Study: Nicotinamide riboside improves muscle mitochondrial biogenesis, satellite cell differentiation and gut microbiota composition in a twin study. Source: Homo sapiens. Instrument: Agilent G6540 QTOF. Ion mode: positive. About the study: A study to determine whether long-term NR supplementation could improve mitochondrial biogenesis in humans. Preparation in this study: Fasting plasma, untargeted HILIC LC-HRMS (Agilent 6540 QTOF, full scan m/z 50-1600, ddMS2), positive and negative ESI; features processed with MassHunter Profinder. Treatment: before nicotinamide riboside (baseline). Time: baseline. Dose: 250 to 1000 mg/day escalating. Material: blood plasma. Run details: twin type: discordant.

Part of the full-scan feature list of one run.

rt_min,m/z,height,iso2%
0.75,541.450,6.6e2,-
0.75,243.208,6.3e2,-
0.75,845.529,5.3e2,-
0.76,614.483,1.6e3,-
0.76,700.528,1.3e3,-
0.76,1498.086,1.1e3,-
0.76,532.439,1.1e3,-
0.76,1501.106,7.9e2,-
0.76,181.133,7.7e2,-
0.76,1496.074,5.9e2,-
0.76,665.300,5.6e2,-
0.76,122.054,4.9e2,-
0.77,192.139,1.9e3,-
0.77,213.099,1.4e3,-
0.77,412.307,1.4e3,-
0.77,229.197,7.1e2,-
0.77,175.096,7.0e2,-
0.77,826.582,5.6e2,-
0.77,795.364,5.4e2,-
0.77,237.234,5.2e2,-
0.77,410.291,5.0e2,-
0.77,195.185,4.7e2,-
0.78,822.544,1.4e3,-
0.78,336.321,1.4e3,-
0.78,298.275,1.2e3,-
0.78,824.560,1.2e3,-
0.78,282.279,9.1e2,-
0.78,381.340,6.9e2,-
0.78,462.321,5.8e2,-
0.78,166.159,5.2e2,-
0.78,157.170,4.0e2,-
0.79,243.287,9.7e2,-
0.79,441.790,9.3e2,-
0.79,193.142,7.3e2,-
0.79,272.257,6.7e2,-
0.79,816.582,6.6e2,-
0.79,322.282,5.4e2,-
0.79,838.558,4.3e2,-
0.79,401.341,4.0e2,-
0.80,718.537,1.8e3,-
0.80,325.194,1.6e3,-
0.80,416.351,1.5e3,-
0.80,150.127,9.3e2,-
0.80,333.296,8.6e2,-
0.80,714.508,6.5e2,-
0.80,454.370,5.2e2,-
0.80,533.442,4.5e2,-
0.80,117.102,4.0e2,-
0.81,540.447,1.9e3,-
0.81,364.249,6.9e2,-
0.81,538.540,6.0e2,-
0.81,365.344,5.6e2,-
0.81,214.181,5.3e2,-
0.81,269.177,5.1e2,-
0.82,439.382,1.7e3,-
0.82,110.059,1.3e3,-
0.82,257.175,1.1e3,-
0.82,425.366,1.0e3,-
0.82,285.298,8.2e2,-
0.82,378.324,7.4e2,-
0.83,86.060,1.1e3,-
0.83,135.056,7.3e2,-
0.83,366.372,5.8e2,-
0.83,155.117,4.7e2,-
0.84,226.159,1.6e3,-
0.84,682.364,1.4e3,-
0.84,210.161,5.7e2,-
0.84,364.305,5.5e2,-
0.84,213.195,4.9e2,-
0.84,224.129,4.1e2,-
0.86,183.114,1.8e3,-
0.86,633.254,1.1e3,-
0.86,249.133,9.2e2,-
0.86,815.511,6.0e2,-
0.86,131.163,5.4e2,-
0.86,156.113,5.0e2,-
0.87,223.118,1.8e3,-
0.87,105.954,1.6e3,-
0.87,227.173,1.3e3,-
0.87,409.373,6.4e2,-
0.87,428.379,6.1e2,-
0.87,256.177,6.0e2,-
0.87,454.378,5.1e2,-
0.88,138.092,1.9e3,-
0.88,244.191,1.8e3,-
0.88,600.468,1.2e3,-
0.88,428.337,1.1e3,-
0.88,444.368,1.1e3,-
0.88,644.494,7.4e2,-
0.88,159.157,5.8e2,-
0.88,125.090,5.5e2,-
0.89,198.158,5.4e2,-
0.89,464.337,4.4e2,-
0.89,200.164,4.2e2,-
0.90,299.141,1.4e3,-
0.90,337.143,1.1e3,-
0.90,285.189,1.1e3,-
0.90,102.091,1.0e3,-
0.90,96.044,9.8e2,-
0.90,435.235,9.2e2,-
0.90,229.199,6.5e2,-
0.91,139.123,2.0e3,-
0.91,537.535,1.4e3,-
0.91,301.117,7.9e2,-
0.91,182.985,7.1e2,-
0.91,364.144,6.5e2,-
0.91,137.115,4.5e2,-
0.91,738.353,3.9e2,-
0.92,301.219,1.6e3,-
0.92,371.327,1.3e3,-
0.92,658.510,1.0e3,-
0.92,114.055,9.6e2,-
0.92,825.682,8.5e2,-
0.92,710.206,5.9e2,-
0.92,129.066,5.5e2,-
0.92,280.238,4.3e2,-
0.93,779.606,1.8e3,-
0.93,129.102,1.3e3,-
0.93,831.638,8.6e2,-
0.93,835.662,7.3e2,-
0.93,416.177,6.2e2,-
0.93,171.150,5.7e2,-
0.93,346.132,4.7e2,-
0.93,791.602,4.4e2,-
0.94,364.341,1.7e3,-
0.94,773.650,1.5e3,-
0.94,226.181,1.3e3,-
0.94,177.065,1.1e3,-
0.94,792.591,1.1e3,-
0.94,145.097,9.9e2,-
0.94,827.682,9.0e2,-
0.94,778.591,8.3e2,-
0.94,340.350,6.5e2,-
0.94,139.050,5.7e2,-
0.94,849.623,5.7e2,-
0.94,141.958,5.3e2,-
0.94,396.356,4.3e2,-
0.95,771.636,1.8e3,-
0.95,833.648,1.1e3,-
0.95,351.329,7.8e2,-
0.95,243.135,7.3e2,-
0.95,208.133,5.6e2,-
0.95,496.171,4.9e2,-
0.95,223.217,4.7e2,-
0.95,408.330,3.7e2,-
0.96,312.157,9.4e2,-
0.96,109.076,7.6e2,-
0.96,145.985,7.6e2,-
0.96,795.620,6.6e2,-
0.96,770.576,4.2e2,-
0.96,354.339,4.1e2,-
0.97,384.347,1.6e3,-
0.97,346.223,1.4e3,-
0.97,451.165,7.5e2,-
0.97,301.120,7.0e2,-
0.97,172.098,5.7e2,-
0.97,213.144,5.0e2,-
0.97,466.248,4.7e2,-
0.98,923.012,1.4e3,-
0.98,395.356,1.3e3,-
0.98,342.185,1.3e3,-
0.98,678.564,1.2e3,-
0.98,266.223,9.1e2,-
0.98,167.056,8.1e2,-
0.98,749.555,7.0e2,-
0.98,774.654,6.9e2,-
0.98,707.593,6.4e2,-
0.98,266.105,5.7e2,-
0.98,257.221,5.5e2,-
0.98,365.343,5.0e2,-
0.98,338.146,4.6e2,-
0.99,199.109,1.9e3,-
0.99,241.093,1.7e3,-
0.99,745.617,1.5e3,-
0.99,743.605,1.5e3,-
0.99,565.565,8.0e2,-
0.99,218.078,6.4e2,-
0.99,741.587,5.9e2,-
0.99,334.306,4.4e2,-
0.99,90.935,4.1e2,-
0.99,675.674,4.1e2,-
1.00,751.573,1.9e3,-
1.00,753.589,1.7e3,-
1.00,757.559,1.1e3,-
1.00,285.298,8.2e2,-
1.00,347.315,4.5e2,-
1.00,290.285,4.5e2,-
1.00,170.127,4.3e2,-
1.00,319.283,4.2e2,-
1.00,169.133,4.0e2,-
1.01,363.311,9.5e2,-
1.01,378.324,9.0e2,-
1.01,116.070,8.2e2,-
1.01,454.373,5.6e2,-
1.01,820.512,5.4e2,-
1.01,713.558,3.8e2,-
1.02,144.138,1.7e3,-
1.02,556.442,1.7e3,-
1.02,527.434,1.5e3,-
1.02,245.097,1.1e3,-
1.02,628.499,8.3e2,-
1.02,243.287,7.7e2,-
1.02,195.185,6.3e2,-
1.02,649.528,6.0e2,-
1.02,763.590,5.3e2,-
1.02,173.164,5.2e2,-
1.02,818.477,5.0e2,-
1.03,1432.152,8.0e2,52
1.03,398.373,7.3e2,-
1.03,708.498,6.5e2,-
1.03,123.098,6.1e2,-
1.03,171.147,5.9e2,-
1.03,729.524,4.6e2,-
1.03,790.448,4.4e2,-
1.03,484.408,4.1e2,-
1.04,741.530,1.8e3,38
1.04,1404.127,1.7e3,89
1.04,742.533,1.0e3,-
1.04,828.433,7.7e2,-
1.04,793.466,7.5e2,43
1.04,1430.141,5.8e2,-
1.04,513.815,5.3e2,-
1.04,826.428,5.3e2,-
1.05,739.515,1.6e3,-
1.05,384.276,1.5e3,-
1.05,779.539,1.1e3,-
1.05,227.129,9.8e2,-
1.05,137.115,6.3e2,-
1.06,723.543,1.7e3,-
1.06,425.368,8.2e2,-
1.06,1402.114,7.7e2,-
1.06,629.500,4.5e2,-
1.07,356.193,1.1e3,-
1.07,792.459,7.4e2,-
1.07,273.219,5.0e2,-
1.07,176.144,4.5e2,-
1.07,1461.134,4.2e2,-
1.08,1376.094,8.7e2,103
1.08,707.491,8.4e2,-
1.08,740.523,8.2e2,-
1.08,125.000,8.1e2,-
1.08,428.338,7.6e2,-
1.08,382.259,6.1e2,-
1.08,585.268,6.1e2,-
1.08,408.327,5.6e2,-
1.08,730.535,5.5e2,-
1.08,753.522,5.0e2,-
1.08,174.149,4.6e2,-
1.08,744.559,4.4e2,-
1.09,248.169,1.8e3,-
1.09,713.500,1.1e3,-
1.09,414.302,7.4e2,-
1.09,279.159,5.0e2,-
1.09,768.582,4.6e2,-
1.09,472.372,4.5e2,-
1.10,372.273,7.0e2,-
1.10,695.509,6.9e2,-
1.10,251.185,6.6e2,-
1.10,347.314,6.2e2,-
1.10,237.232,6.2e2,-
1.10,829.680,5.2e2,-
1.10,422.349,5.1e2,-
1.10,765.435,4.9e2,-
1.10,205.962,4.2e2,-
1.10,157.169,3.8e2,-
1.11,697.525,1.6e3,-
1.11,199.084,1.1e3,-
1.11,659.511,1.1e3,-
1.11,370.250,7.6e2,-
1.11,432.309,7.2e2,-
1.11,711.481,5.5e2,-
1.11,210.160,5.5e2,-
1.11,195.147,5.5e2,-
1.11,208.169,4.2e2,-
1.11,764.429,4.0e2,-
1.12,319.286,3.8e2,-
1.13,164.103,8.0e2,-
1.13,193.142,5.5e2,-
1.13,256.261,3.9e2,-
1.14,105.954,1.3e3,-
1.14,336.321,9.8e2,-
1.14,242.222,6.6e2,-
1.14,669.489,5.4e2,-
1.14,532.438,5.3e2,-
1.14,150.127,4.9e2,-
1.14,334.304,4.6e2,-
1.14,671.506,4.0e2,-
1.15,181.168,7.2e2,-
1.15,243.134,6.8e2,-
1.15,157.134,5.8e2,-
1.15,213.142,5.6e2,-
1.15,300.202,5.3e2,-
1.15,358.091,4.9e2,-
1.15,515.414,4.8e2,-
1.15,365.341,4.6e2,-
1.16,385.348,7.2e2,-
1.16,243.208,5.7e2,-
1.16,626.299,5.0e2,-
1.16,74.096,4.3e2,-
1.16,131.162,4.3e2,-
1.17,351.330,7.7e2,-
1.17,398.372,7.4e2,-
1.17,346.258,7.3e2,-
1.17,297.252,6.8e2,-
1.17,174.148,6.3e2,-
1.17,172.956,5.9e2,-
1.17,203.061,5.3e2,-
1.17,633.501,4.9e2,-
1.18,276.196,1.4e3,-
1.18,550.385,1.3e3,-
1.18,239.149,1.1e3,-
1.18,572.368,1.1e3,-
1.18,302.197,1.0e3,-
1.18,391.285,7.9e2,-
1.18,90.935,5.7e2,-
1.18,585.477,5.1e2,-
1.18,319.132,5.0e2,-
1.18,58.064,4.6e2,-
1.18,359.126,3.8e2,-
1.19,116.107,9.4e2,-
1.19,100.112,7.7e2,-
1.19,428.383,6.4e2,-
1.19,364.143,6.2e2,-
1.19,64.016,6.2e2,-
1.19,280.238,5.6e2,-
1.19,590.321,4.3e2,-
1.19,688.525,4.2e2,-
1.19,72.044,4.0e2,-
1.19,171.147,3.8e2,-
1.20,676.286,1.3e3,-
1.20,162.077,9.6e2,-
1.20,617.466,8.3e2,-
1.20,257.222,7.2e2,-
1.20,309.297,6.6e2,-
1.20,672.525,5.7e2,-
1.20,679.509,5.2e2,-
1.20,396.353,4.9e2,-
1.20,288.223,4.7e2,-
1.20,186.992,4.5e2,-
1.20,365.347,4.2e2,-
1.21,494.360,1.2e3,-
1.21,336.316,1.0e3,-
1.21,402.284,9.9e2,-
1.21,582.295,8.6e2,-
1.21,203.065,8.0e2,-
1.21,536.371,5.9e2,-
1.21,262.253,5.8e2,-
1.21,346.133,4.7e2,-
1.21,584.308,4.4e2,-
1.21,498.408,3.9e2,-
1.22,312.326,1.1e3,-
1.22,595.349,9.1e2,-
1.22,1069.712,6.1e2,-
1.22,440.384,5.6e2,-
1.22,223.217,4.2e2,-
1.23,1067.700,1.1e3,-
1.23,562.326,1.1e3,-
1.23,168.123,6.7e2,-
1.23,614.260,6.0e2,-
1.23,364.305,5.1e2,-
1.23,392.288,4.5e2,-
1.23,266.104,3.9e2,-
1.24,560.310,1.8e3,-
1.24,504.344,7.5e2,-
1.24,155.117,5.4e2,-
1.24,158.082,4.3e2,-
1.24,127.086,3.9e2,-
1.25,227.175,1.7e3,-
1.25,611.242,1.3e3,-
1.25,1001.693,7.0e2,-
1.25,578.418,6.9e2,-
1.25,243.206,6.9e2,-
1.25,721.582,5.0e2,-
1.25,344.228,4.7e2,-
1.25,732.340,3.7e2,-
1.26,592.470,1.9e3,30
1.26,258.170,1.7e3,-
1.26,591.452,5.8e2,-
1.26,109.076,5.6e2,-
1.26,733.550,4.4e2,-
1.27,596.369,1.6e3,-
1.27,717.556,1.4e3,-
1.27,719.570,1.3e3,-
1.27,609.227,1.1e3,-
1.27,593.335,7.1e2,-
1.27,619.260,6.0e2,-
1.27,615.484,5.8e2,-
1.27,299.140,5.3e2,-
1.27,572.457,4.5e2,-
1.27,665.458,4.3e2,-
1.28,558.297,1.9e3,-
1.28,337.143,1.1e3,-
1.28,598.386,8.3e2,-
1.28,502.330,7.8e2,-
1.28,229.198,7.1e2,-
1.28,195.146,5.6e2,-
1.28,142.098,5.1e2,-
1.28,422.345,4.4e2,-
1.28,566.451,4.3e2,-
1.28,675.675,4.0e2,-
